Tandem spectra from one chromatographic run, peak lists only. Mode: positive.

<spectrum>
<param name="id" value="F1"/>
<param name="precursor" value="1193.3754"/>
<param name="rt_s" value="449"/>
<mass_to_charge>596.1833 597.1852 598.1862 599.1866 600.1896</mass_to_charge>
<intensity>100 43 40 16 4</intensity>
</spectrum>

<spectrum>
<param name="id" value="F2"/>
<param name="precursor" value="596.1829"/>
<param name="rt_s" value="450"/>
<mass_to_charge>82.9080 158.9398 184.8650 467.1258 468.1266 481.1482 494.1494 495.1147 495.1545 496.1523 523.1466 535.1484 536.1409 550.1752 552.1740 567.1481 568.1896 569.1416 569.1948 570.1865 571.1879 596.1844</mass_to_charge>
<intensity>4 3 5 4 4 3 9 7 7 10 3 3 3 10 5 5 20 4 6 9 5 100</intensity>
</spectrum>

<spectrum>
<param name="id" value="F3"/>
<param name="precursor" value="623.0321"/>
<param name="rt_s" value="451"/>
<mass_to_charge>125.9638 289.9305 291.9254 329.9465 331.9451 351.9522 353.9478 393.9621 395.9585 413.9700 415.9661 416.9552 455.9819 457.9785 475.9884 477.9849 540.0035 541.0050 558.0151 623.0310</mass_to_charge>
<intensity>4 7 4 4 10 9 5 20 4 12 13 4 19 6 19 35 93 9 34 100</intensity>
</spectrum>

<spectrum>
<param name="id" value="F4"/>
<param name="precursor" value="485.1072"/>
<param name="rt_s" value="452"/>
<mass_to_charge>184.8667 242.8361 485.1073</mass_to_charge>
<intensity>98 44 100</intensity>
</spectrum>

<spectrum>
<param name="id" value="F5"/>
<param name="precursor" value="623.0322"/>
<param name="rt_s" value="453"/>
<mass_to_charge>269.9240 287.9344 289.9297 291.9254 331.9437 351.9497 353.9456 373.9564 393.9635 413.9711 415.9652 455.9827 457.9790 475.9892 477.9857 540.0037 541.0057 558.0152 623.0321</mass_to_charge>
<intensity>4 4 6 4 11 6 4 4 19 12 11 14 6 20 34 79 10 29 100</intensity>
</spectrum>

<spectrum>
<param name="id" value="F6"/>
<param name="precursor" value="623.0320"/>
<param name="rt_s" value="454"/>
<mass_to_charge>125.9641 289.9291 290.9149 291.9243 329.9467 331.9441 333.9384 351.9511 393.9641 413.9713 415.9656 455.9836 457.9761 475.9895 477.9842 540.0034 541.0068 558.0162 623.0322</mass_to_charge>
<intensity>4 6 5 4 4 9 4 8 18 10 13 17 5 20 33 81 10 26 100</intensity>
</spectrum>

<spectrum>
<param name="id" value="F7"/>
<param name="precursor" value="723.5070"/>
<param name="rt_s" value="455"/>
<mass_to_charge>95.0520 107.0542 109.0719 123.0881 135.0897 137.1066 140.9940 149.1082 159.0071 163.1240 164.1266 191.1593 205.1750 217.1732 231.1939 283.2278 319.2497 337.2611 493.4401 512.4600 529.4574 530.4603</mass_to_charge>
<intensity>11 9 23 19 12 14 10 19 9 62 9 31 13 11 23 8 17 18 10 9 100 43</intensity>
</spectrum>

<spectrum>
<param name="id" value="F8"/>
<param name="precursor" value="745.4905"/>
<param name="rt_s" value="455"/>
<mass_to_charge>149.0195 184.8671 200.9319 299.0496 300.0527 301.0448 360.0321 416.0387 548.5433 569.4526 570.4563 742.5089 745.4884</mass_to_charge>
<intensity>1 2 2 1 1 1 1 1 1 2 3 1 100</intensity>
</spectrum>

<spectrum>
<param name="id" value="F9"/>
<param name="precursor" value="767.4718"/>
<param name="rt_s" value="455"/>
<mass_to_charge>184.0516 184.8687 226.9335 336.9148 767.4716</mass_to_charge>
<intensity>4 3 6 3 100</intensity>
</spectrum>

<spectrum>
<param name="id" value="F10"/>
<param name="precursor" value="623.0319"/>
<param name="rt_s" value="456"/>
<mass_to_charge>287.9348 289.9295 311.9368 329.9472 331.9439 333.9400 351.9498 353.9485 373.9550 393.9642 395.9583 413.9706 415.9657 455.9820 457.9750 475.9901 477.9854 478.9836 540.0040 541.0071 558.0162 623.0317</mass_to_charge>
<intensity>4 4 4 4 10 4 7 3 4 20 4 12 13 16 4 19 33 4 85 8 31 100</intensity>
</spectrum>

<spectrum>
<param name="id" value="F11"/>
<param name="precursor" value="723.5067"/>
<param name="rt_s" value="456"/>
<mass_to_charge>121.0718 123.0892 135.0907 140.9926 149.1068 163.1253 164.1282 175.1263 177.1417 191.1600 192.1602 205.1768 215.1630 217.1784 231.1915 297.2325 301.2464 337.2647 475.4339 511.4447 529.4589 530.4592</mass_to_charge>
<intensity>9 12 16 15 18 32 9 10 13 40 8 8 7 8 27 7 8 19 8 13 100 28</intensity>
</spectrum>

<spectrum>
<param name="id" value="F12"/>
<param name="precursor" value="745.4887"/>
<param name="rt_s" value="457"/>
<mass_to_charge>184.8727 200.9320 284.7998 300.0454 359.0170 569.4582 745.4887</mass_to_charge>
<intensity>1 2 1 1 1 4 100</intensity>
</spectrum>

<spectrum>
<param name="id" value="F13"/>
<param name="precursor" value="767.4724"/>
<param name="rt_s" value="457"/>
<mass_to_charge>226.9336 749.4626 767.4759</mass_to_charge>
<intensity>7 5 100</intensity>
</spectrum>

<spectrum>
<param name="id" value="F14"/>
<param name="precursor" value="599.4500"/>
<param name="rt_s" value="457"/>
<mass_to_charge>64.9434 109.0703 184.8677 200.9320 346.7813 552.1716 596.1859 597.1856 599.4485</mass_to_charge>
<intensity>4 4 7 12 8 4 23 11 100</intensity>
</spectrum>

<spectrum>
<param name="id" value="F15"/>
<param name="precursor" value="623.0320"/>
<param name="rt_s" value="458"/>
<mass_to_charge>269.9205 289.9290 329.9481 331.9436 351.9505 353.9473 373.9564 393.9623 413.9691 415.9656 455.9829 457.9770 475.9890 477.9853 478.9790 540.0037 541.0073 558.0153 559.0175 623.0327</mass_to_charge>
<intensity>4 7 4 11 9 5 5 20 13 12 18 6 20 35 4 88 10 27 4 100</intensity>
</spectrum>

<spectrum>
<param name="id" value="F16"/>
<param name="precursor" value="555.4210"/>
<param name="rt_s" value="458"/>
<mass_to_charge>135.0493 158.9381 184.8670 223.0436 355.0631 555.4225</mass_to_charge>
<intensity>2 2 4 2 3 100</intensity>
</spectrum>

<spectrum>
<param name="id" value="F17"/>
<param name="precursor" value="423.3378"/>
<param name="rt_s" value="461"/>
<mass_to_charge>184.8658 423.3383</mass_to_charge>
<intensity>13 100</intensity>
</spectrum>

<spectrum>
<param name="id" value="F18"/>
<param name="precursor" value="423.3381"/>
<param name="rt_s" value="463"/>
<mass_to_charge>80.9121 90.9438 184.8683 303.1703 423.3385</mass_to_charge>
<intensity>6 5 17 3 100</intensity>
</spectrum>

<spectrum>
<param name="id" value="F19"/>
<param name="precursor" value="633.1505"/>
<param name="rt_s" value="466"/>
<mass_to_charge>184.8675 223.0424 226.8580 284.7998 284.9969 286.9945 301.0439 346.7831 355.0599 356.0632 357.0540 359.0188 360.0166 373.0980 617.1479 633.1511</mass_to_charge>
<intensity>1 1 1 1 1 1 1 1 1 1 2 1 1 1 1 100</intensity>
</spectrum>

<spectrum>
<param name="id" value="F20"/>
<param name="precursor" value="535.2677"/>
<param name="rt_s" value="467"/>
<mass_to_charge>184.8671 207.0126 223.0460 225.0280 262.2341 264.2492 266.9860 284.8009 284.9980 299.0528 299.2896 355.0610 356.0600 433.2161 435.2552 441.2133 447.2038 463.2905 507.2695 508.2780 520.2436 535.2665</mass_to_charge>
<intensity>16 3 7 4 6 3 3 4 3 5 3 9 3 4 6 3 3 4 15 5 3 100</intensity>
</spectrum>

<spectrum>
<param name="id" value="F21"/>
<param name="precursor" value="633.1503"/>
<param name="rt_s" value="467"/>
<mass_to_charge>223.0461 225.0387 283.0332 284.9954 299.0525 300.0505 301.0475 355.0598 356.0606 357.0583 358.0573 361.0173 373.0907 431.0831 633.1500</mass_to_charge>
<intensity>1 1 1 1 1 1 1 1 1 3 1 1 1 1 100</intensity>
</spectrum>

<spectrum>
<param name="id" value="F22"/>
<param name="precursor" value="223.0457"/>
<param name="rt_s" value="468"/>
<mass_to_charge>73.0100 132.9868 150.9984 169.0121 180.9571 190.9802 191.9810 192.9795 196.9552 207.0129 208.0125 208.9928 209.9927 210.9910 214.9683</mass_to_charge>
<intensity>6 3 8 11 5 81 10 5 5 93 13 100 15 6 3</intensity>
</spectrum>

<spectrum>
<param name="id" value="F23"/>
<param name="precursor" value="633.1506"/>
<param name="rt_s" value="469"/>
<mass_to_charge>223.0458 224.0476 225.0388 226.0276 284.9962 285.9979 286.9944 299.0510 300.0513 301.0468 355.0596 356.0605 357.0589 358.0607 359.0202 360.0185 361.0176 373.0881 633.1501</mass_to_charge>
<intensity>1 1 1 1 1 1 1 1 1 1 2 1 3 1 1 1 1 1 100</intensity>
</spectrum>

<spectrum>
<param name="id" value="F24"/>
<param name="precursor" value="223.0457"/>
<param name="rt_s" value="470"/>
<mass_to_charge>73.0111 78.9865 91.0234 96.9061 150.9985 155.9498 167.0350 169.0103 180.9604 188.9994 190.9799 191.9782 195.9805 196.9553 207.0119 208.0114 208.9915 209.9920 210.9901 214.9653</mass_to_charge>
<intensity>6 4 4 3 7 3 3 10 4 4 67 9 3 7 85 4 100 11 7 4</intensity>
</spectrum>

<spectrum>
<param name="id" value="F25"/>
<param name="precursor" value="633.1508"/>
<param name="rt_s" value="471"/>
<mass_to_charge>184.8672 200.9331 223.0489 286.0015 286.9969 294.8503 299.0452 301.0413 346.7803 355.0602 356.0613 357.0544 372.0884 603.2619 633.1505</mass_to_charge>
<intensity>1 1 1 1 1 1 1 1 1 1 1 2 1 1 100</intensity>
</spectrum>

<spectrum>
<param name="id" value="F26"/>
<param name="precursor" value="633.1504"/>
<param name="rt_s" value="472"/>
<mass_to_charge>158.9402 182.8686 184.8677 185.8654 223.0444 226.9335 242.8313 299.0474 346.7763 347.7845 357.0599 503.2516 601.2324 603.2562 633.1499</mass_to_charge>
<intensity>2 1 2 1 1 1 1 1 1 1 2 1 1 2 100</intensity>
</spectrum>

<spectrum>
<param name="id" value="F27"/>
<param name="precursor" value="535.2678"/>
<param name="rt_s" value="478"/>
<mass_to_charge>105.0391 184.8665 225.0284 262.2357 282.2640 299.0516 301.0436 318.7818 339.1896 356.0614 433.1969 434.2474 435.2542 447.2068 507.2325 507.2753 535.2714</mass_to_charge>
<intensity>6 14 11 7 5 4 4 5 5 7 4 8 10 5 6 15 100</intensity>
</spectrum>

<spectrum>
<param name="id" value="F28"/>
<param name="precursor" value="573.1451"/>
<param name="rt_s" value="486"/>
<mass_to_charge>121.0721 184.8667 200.9337 239.0674 284.8029 308.2875 346.7812 573.1427</mass_to_charge>
<intensity>4 13 6 4 4 3 5 100</intensity>
</spectrum>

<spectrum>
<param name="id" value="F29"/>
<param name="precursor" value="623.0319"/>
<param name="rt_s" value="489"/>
<mass_to_charge>125.9636 289.9291 331.9433 351.9503 353.9452 373.9564 393.9630 413.9725 415.9678 455.9823 457.9769 475.9893 477.9865 478.9854 540.0043 541.0060 558.0154 623.0316</mass_to_charge>
<intensity>4 6 10 9 5 4 20 13 10 16 5 17 32 4 87 10 31 100</intensity>
</spectrum>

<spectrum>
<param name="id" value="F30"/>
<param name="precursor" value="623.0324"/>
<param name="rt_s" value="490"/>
<mass_to_charge>289.9311 292.9107 311.9352 329.9483 331.9431 333.9408 351.9508 393.9630 413.9711 415.9665 455.9819 457.9790 475.9905 477.9852 540.0040 541.0061 558.0150 623.0314</mass_to_charge>
<intensity>7 4 4 5 12 4 8 20 14 12 18 6 21 34 86 10 33 100</intensity>
</spectrum>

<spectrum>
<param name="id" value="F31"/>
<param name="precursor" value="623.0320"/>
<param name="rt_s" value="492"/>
<mass_to_charge>289.9294 291.9255 331.9431 351.9495 393.9622 413.9681 415.9669 455.9832 457.9770 475.9889 477.9854 478.9841 540.0044 541.0062 558.0136 623.0312</mass_to_charge>
<intensity>6 4 9 6 16 13 11 17 5 18 31 4 81 8 26 100</intensity>
</spectrum>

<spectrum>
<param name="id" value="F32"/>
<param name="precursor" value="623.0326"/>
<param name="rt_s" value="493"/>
<mass_to_charge>287.9345 289.9302 331.9442 351.9512 353.9467 373.9563 393.9638 413.9705 415.9669 455.9832 457.9802 475.9900 477.9843 478.9879 540.0040 541.0059 558.0144 623.0315</mass_to_charge>
<intensity>4 6 11 8 4 5 18 14 12 18 6 19 33 5 86 11 29 100</intensity>
</spectrum>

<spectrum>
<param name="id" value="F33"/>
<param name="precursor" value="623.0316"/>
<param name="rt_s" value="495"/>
<mass_to_charge>269.9216 287.9312 289.9293 290.9152 291.9236 331.9429 333.9396 351.9504 373.9558 393.9641 395.9576 413.9708 415.9662 455.9828 457.9788 475.9895 477.9854 478.9831 540.0042 541.0066 558.0157 623.0319</mass_to_charge>
<intensity>4 4 6 4 4 11 4 6 4 19 4 15 11 21 7 21 36 4 89 12 30 100</intensity>
</spectrum>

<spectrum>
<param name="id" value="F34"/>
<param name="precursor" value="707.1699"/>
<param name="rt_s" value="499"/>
<mass_to_charge>90.9441 158.9415 184.8678 216.9028 223.0467 225.0509 283.0347 287.0012 299.0485 344.7578 346.7755 355.0661 356.0596 357.0581 359.0196 361.0226 362.0139 446.7087 637.3893 667.5201 707.1707</mass_to_charge>
<intensity>1 1 3 2 1 1 1 1 2 1 1 1 2 2 1 2 1 3 1 1 100</intensity>
</spectrum>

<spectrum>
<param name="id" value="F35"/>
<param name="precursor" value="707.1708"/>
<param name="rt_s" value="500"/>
<mass_to_charge>223.0461 224.0458 225.0354 284.9997 286.9964 299.0503 300.0502 301.0455 343.0053 355.0622 356.0594 357.0582 358.0601 359.0201 360.0175 361.0146 371.0910 373.0904 431.0836 707.1702</mass_to_charge>
<intensity>1 1 1 1 1 1 1 1 1 2 2 3 1 1 1 1 1 1 1 100</intensity>
</spectrum>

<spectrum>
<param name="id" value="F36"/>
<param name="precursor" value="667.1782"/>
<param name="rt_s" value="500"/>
<mass_to_charge>73.0108 147.0405 149.0198 167.0323 207.0124 221.0663 225.0246 239.0779 284.9955 299.0485 300.0502 341.0081 342.0085 342.9993 355.0598 356.0608 359.0195 360.0191 361.0185 429.0825 430.0823 431.0801</mass_to_charge>
<intensity>8 9 24 20 7 15 28 24 22 19 7 35 14 8 32 9 100 33 18 27 15 8</intensity>
</spectrum>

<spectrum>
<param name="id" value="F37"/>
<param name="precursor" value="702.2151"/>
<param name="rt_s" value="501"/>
<mass_to_charge>167.0319 223.0459 224.0459 225.0243 266.9839 281.0363 284.9967 297.0673 299.0497 300.0498 301.0486 341.0088 355.0605 356.0614 357.0577 359.0196 360.0192 371.0916 372.0922 429.0828 430.0833 445.1137</mass_to_charge>
<intensity>9 39 10 14 8 14 27 10 43 12 8 14 100 34 18 43 14 25 10 25 11 8</intensity>
</spectrum>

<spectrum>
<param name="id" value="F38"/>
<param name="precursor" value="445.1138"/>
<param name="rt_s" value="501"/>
<mass_to_charge>73.0108 147.0403 149.0185 150.0208 167.0329 168.0329 207.0115 223.0435 225.0258 226.0256 245.1335 266.9862 299.0497 324.9738 325.9770 341.0082 342.0073 342.9887 343.9918 359.0192 360.0179 361.0164</mass_to_charge>
<intensity>18 26 47 6 39 7 13 6 43 12 7 6 8 14 6 42 9 20 6 100 24 17</intensity>
</spectrum>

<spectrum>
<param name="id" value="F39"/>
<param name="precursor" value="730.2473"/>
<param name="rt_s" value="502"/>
<mass_to_charge>223.0457 225.0244 284.9994 285.0234 297.0701 299.0462 341.0065 355.0627 356.0622 357.0585 359.0206 360.0216 361.0155 371.0935 372.0929 429.0807 430.0791 467.0975 469.0947 541.1183 542.1191 543.1148</mass_to_charge>
<intensity>31 17 32 44 17 25 17 83 44 24 55 28 26 34 17 40 24 100 29 57 23 24</intensity>
</spectrum>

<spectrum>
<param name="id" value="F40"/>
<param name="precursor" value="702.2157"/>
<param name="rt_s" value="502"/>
<mass_to_charge>149.0198 167.0327 223.0455 224.0458 225.0253 266.9840 281.0371 284.9961 297.0688 299.0490 300.0500 341.0072 355.0600 356.0608 357.0581 359.0190 360.0194 361.0181 371.0918 372.0924 429.0820 430.0826</mass_to_charge>
<intensity>9 9 38 9 18 10 16 30 9 45 10 15 100 35 20 40 14 10 26 9 22 9</intensity>
</spectrum>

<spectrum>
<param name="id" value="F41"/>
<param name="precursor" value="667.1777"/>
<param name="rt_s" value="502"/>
<mass_to_charge>73.0109 147.0403 149.0196 167.0323 207.0129 221.0665 225.0250 239.0781 266.9845 284.9956 299.0493 341.0084 342.0075 342.9992 355.0603 356.0608 359.0195 360.0202 361.0172 429.0826 430.0834 431.0836</mass_to_charge>
<intensity>10 8 19 19 6 11 26 27 7 19 16 33 11 8 26 10 100 32 18 24 10 7</intensity>
</spectrum>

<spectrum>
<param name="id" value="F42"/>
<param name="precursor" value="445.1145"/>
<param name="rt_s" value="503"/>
<mass_to_charge>73.0108 91.0242 147.0403 149.0200 167.0319 184.8675 207.0125 225.0244 226.0232 227.0250 239.0769 284.9966 299.0477 324.9729 341.0036 342.0109 342.9863 343.9879 359.0194 360.0209 361.0181 362.0130</mass_to_charge>
<intensity>22 8 26 62 62 15 8 59 14 11 8 12 13 15 41 13 19 12 100 26 28 8</intensity>
</spectrum>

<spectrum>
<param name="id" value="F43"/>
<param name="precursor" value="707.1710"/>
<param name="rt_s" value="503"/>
<mass_to_charge>73.0109 167.0332 184.8688 223.0464 225.0317 227.0271 284.9967 286.9963 299.0508 300.0479 301.0458 343.0013 355.0603 356.0625 357.0597 358.0595 359.0191 360.0210 361.0167 362.0167 373.0943 707.1705</mass_to_charge>
<intensity>1 1 1 2 1 1 1 1 1 1 1 1 2 2 3 1 2 1 1 1 1 100</intensity>
</spectrum>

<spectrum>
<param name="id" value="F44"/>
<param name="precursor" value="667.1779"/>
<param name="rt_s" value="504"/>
<mass_to_charge>73.0096 149.0200 167.0322 184.8678 221.0644 225.0242 239.0786 266.9829 281.0410 284.8002 284.9964 286.9897 299.0482 341.0054 342.0099 343.0011 355.0610 359.0199 360.0191 361.0198 429.0832 622.0286</mass_to_charge>
<intensity>13 29 30 18 14 32 35 11 18 18 12 12 30 44 14 11 29 100 31 22 28 26</intensity>
</spectrum>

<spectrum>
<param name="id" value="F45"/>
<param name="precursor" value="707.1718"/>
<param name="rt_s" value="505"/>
<mass_to_charge>167.0335 169.0247 184.8687 225.0247 268.9812 281.0431 284.8004 284.9934 285.8038 286.9946 299.0461 300.0523 342.7606 355.0582 356.0655 357.0578 359.0221 361.0214 362.0172 371.0950 446.7123 707.1705</mass_to_charge>
<intensity>1 1 1 1 1 1 1 1 1 1 1 1 1 1 1 3 1 1 1 1 1 100</intensity>
</spectrum>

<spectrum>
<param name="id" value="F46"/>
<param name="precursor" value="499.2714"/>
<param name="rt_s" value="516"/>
<mass_to_charge>158.9362 162.8798 184.8673 185.8677 242.8291 252.8677 284.8075 359.1760 497.2766 497.3863 499.2706</mass_to_charge>
<intensity>5 3 20 5 3 4 4 3 3 4 100</intensity>
</spectrum>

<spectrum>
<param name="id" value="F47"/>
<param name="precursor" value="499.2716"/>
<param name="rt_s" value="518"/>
<mass_to_charge>90.9442 107.9388 158.9397 162.8856 184.8676 185.8664 226.9298 242.8360 252.8583 284.7988 285.7994 315.1849 346.7789 499.2712</mass_to_charge>
<intensity>4 4 6 7 15 3 3 3 5 7 2 3 8 100</intensity>
</spectrum>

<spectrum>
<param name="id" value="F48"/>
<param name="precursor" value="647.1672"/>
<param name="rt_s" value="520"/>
<mass_to_charge>107.9370 184.8698 185.8654 237.0625 238.0613 239.0579 252.8606 284.8015 299.0496 300.0529 301.0526 346.7794 355.0602 356.0648 357.0631 369.7807 373.0908 432.0798 502.4880 520.5149 645.4484 647.1656</mass_to_charge>
<intensity>3 7 2 5 4 7 3 5 3 2 2 2 3 2 3 2 3 2 2 3 2 100</intensity>
</spectrum>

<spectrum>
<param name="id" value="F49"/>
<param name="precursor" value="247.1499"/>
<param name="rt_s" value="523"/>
<mass_to_charge>80.9138 107.0317 124.0598 125.0633 128.0193 148.0606 203.0840</mass_to_charge>
<intensity>8 7 100 12 5 22 5</intensity>
</spectrum>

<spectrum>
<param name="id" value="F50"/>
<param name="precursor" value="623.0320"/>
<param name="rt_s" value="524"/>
<mass_to_charge>287.9350 289.9286 331.9424 351.9497 353.9480 373.9571 393.9630 413.9690 415.9648 416.9548 455.9830 457.9795 475.9897 477.9841 540.0040 541.0051 558.0147 623.0316</mass_to_charge>
<intensity>4 7 12 7 4 6 18 11 9 4 17 4 21 35 85 11 29 100</intensity>
</spectrum>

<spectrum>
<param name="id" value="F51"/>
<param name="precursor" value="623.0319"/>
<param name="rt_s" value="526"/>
<mass_to_charge>269.9229 287.9340 289.9317 290.9166 329.9482 331.9435 351.9510 353.9460 373.9573 393.9636 395.9591 413.9706 415.9661 455.9830 457.9789 475.9907 477.9848 478.9816 540.0038 541.0054 558.0143 623.0316</mass_to_charge>
<intensity>4 5 7 5 5 9 10 6 5 20 5 12 12 21 4 20 39 4 100 12 34 100</intensity>
</spectrum>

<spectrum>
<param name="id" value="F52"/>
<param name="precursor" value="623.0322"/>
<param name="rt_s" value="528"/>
<mass_to_charge>269.9234 289.9312 331.9426 351.9500 353.9453 373.9568 393.9626 395.9603 413.9715 415.9666 455.9830 457.9777 475.9901 477.9840 540.0043 541.0042 558.0164 559.0197 623.0312</mass_to_charge>
<intensity>4 5 11 9 5 4 25 5 16 14 17 6 21 38 89 9 29 5 100</intensity>
</spectrum>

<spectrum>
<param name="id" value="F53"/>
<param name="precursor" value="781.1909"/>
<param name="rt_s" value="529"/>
<mass_to_charge>223.0462 281.0365 283.0335 284.9960 299.0495 300.0511 301.0449 341.0091 343.0006 355.0605 356.0605 357.0580 358.0567 359.0194 360.0211 361.0153 371.0935 372.0922 373.0881 430.0806 431.0799 781.1915</mass_to_charge>
<intensity>2 1 1 1 2 1 2 1 1 5 4 4 2 1 1 2 2 1 1 1 1 100</intensity>
</spectrum>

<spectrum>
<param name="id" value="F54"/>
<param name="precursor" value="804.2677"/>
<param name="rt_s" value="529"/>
<mass_to_charge>136.9753 226.9345 285.0249 299.0493 300.0529 355.0591 356.0635 359.0455 360.0469 361.0452 362.0418 371.0897 429.0839 467.0988 468.0994 469.0936 541.1186 542.1180 543.1178 544.1248 615.1426 616.1399</mass_to_charge>
<intensity>6 7 30 7 6 25 8 46 17 13 5 13 10 66 29 10 100 41 22 12 9 13</intensity>
</spectrum>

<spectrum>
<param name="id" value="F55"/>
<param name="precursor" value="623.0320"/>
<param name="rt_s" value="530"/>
<mass_to_charge>289.9313 331.9442 351.9506 393.9623 413.9712 415.9654 455.9819 457.9784 475.9886 477.9852 478.9829 540.0030 541.0089 558.0130 559.0202 623.0312</mass_to_charge>
<intensity>7 8 6 17 12 10 13 4 19 27 5 76 10 23 4 100</intensity>
</spectrum>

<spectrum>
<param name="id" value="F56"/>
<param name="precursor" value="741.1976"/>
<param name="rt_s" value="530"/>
<mass_to_charge>147.0402 149.0198 167.0324 221.0660 225.0242 239.0781 281.0367 282.0388 284.9952 299.0495 300.0500 301.0471 341.0071 344.9667 355.0610 356.0603 359.0197 360.0195 361.0172 415.0294 416.0299 429.0824</mass_to_charge>
<intensity>16 29 28 12 23 33 34 9 11 100 28 14 18 16 21 9 55 17 14 26 11 16</intensity>
</spectrum>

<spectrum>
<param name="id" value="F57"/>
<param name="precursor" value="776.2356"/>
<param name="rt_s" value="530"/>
<mass_to_charge>149.0196 223.0457 225.0261 266.9846 281.0376 284.9958 297.0695 299.0495 300.0504 301.0466 341.0082 355.0605 356.0616 357.0584 359.0192 360.0209 371.0929 372.0934 373.0862 429.0822 430.0823 445.1141</mass_to_charge>
<intensity>7 30 11 7 14 21 10 42 12 7 13 100 37 21 35 12 32 14 8 23 13 10</intensity>
</spectrum>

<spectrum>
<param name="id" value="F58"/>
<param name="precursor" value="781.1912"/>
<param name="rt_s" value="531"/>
<mass_to_charge>223.0458 224.0454 225.0274 281.0382 284.9963 299.0495 300.0504 301.0483 355.0601 356.0613 357.0591 358.0595 359.0207 360.0195 361.0172 371.0916 372.0930 373.0898 429.0835 430.0831 431.0804 781.1909</mass_to_charge>
<intensity>3 1 1 1 2 3 2 2 6 5 7 2 2 2 2 2 2 2 1 1 2 100</intensity>
</spectrum>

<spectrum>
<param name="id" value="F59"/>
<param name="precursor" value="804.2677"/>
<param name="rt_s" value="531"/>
<mass_to_charge>136.9736 223.0452 285.0242 299.0495 355.0605 356.0601 359.0469 360.0475 361.0445 371.0907 373.0876 429.0842 467.0974 468.0977 469.0957 470.0971 541.1190 542.1197 543.1173 544.1171 615.1406 616.1419</mass_to_charge>
<intensity>9 6 17 12 29 7 66 17 10 10 5 9 86 32 22 5 100 62 40 12 11 5</intensity>
</spectrum>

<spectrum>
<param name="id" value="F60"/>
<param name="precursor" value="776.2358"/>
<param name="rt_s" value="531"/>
<mass_to_charge>167.0328 223.0456 225.0261 281.0374 284.9967 297.0698 299.0494 300.0503 301.0475 341.0081 355.0605 356.0613 357.0584 359.0196 360.0195 361.0178 371.0921 372.0934 373.0863 429.0823 430.0840 445.1145</mass_to_charge>
<intensity>7 28 10 15 21 11 40 12 7 13 100 35 19 34 12 7 34 13 8 23 11 9</intensity>
</spectrum>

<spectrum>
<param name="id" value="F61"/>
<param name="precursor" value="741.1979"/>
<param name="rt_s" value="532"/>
<mass_to_charge>147.0402 149.0194 167.0318 221.0663 225.0250 239.0780 281.0368 282.0381 284.9966 299.0489 300.0497 301.0468 341.0075 344.9666 355.0600 359.0189 360.0194 361.0165 415.0299 416.0299 417.0293 429.0826</mass_to_charge>
<intensity>14 29 28 13 20 27 37 11 11 100 29 13 17 15 23 54 17 10 28 12 7 11</intensity>
</spectrum>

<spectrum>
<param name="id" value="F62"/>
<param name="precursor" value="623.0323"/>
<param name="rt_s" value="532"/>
<mass_to_charge>289.9295 331.9436 351.9492 353.9471 393.9636 413.9711 415.9656 455.9828 457.9808 475.9900 477.9851 478.9867 540.0046 541.0081 558.0161 623.0314</mass_to_charge>
<intensity>3 8 5 4 16 11 11 16 5 16 30 4 77 9 24 100</intensity>
</spectrum>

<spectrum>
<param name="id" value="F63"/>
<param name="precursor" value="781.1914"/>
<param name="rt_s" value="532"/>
<mass_to_charge>223.0459 224.0457 225.0257 281.0375 284.9966 285.9971 286.9951 299.0504 300.0497 301.0476 355.0602 356.0615 357.0595 358.0591 359.0194 360.0213 361.0171 371.0903 372.0934 373.0900 431.0800 781.1909</mass_to_charge>
<intensity>3 1 1 1 3 1 1 4 2 2 7 6 6 2 3 3 2 2 1 2 2 100</intensity>
</spectrum>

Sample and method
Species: Rivulariaceae (cyanobacteria)
Mass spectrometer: maXis
Method: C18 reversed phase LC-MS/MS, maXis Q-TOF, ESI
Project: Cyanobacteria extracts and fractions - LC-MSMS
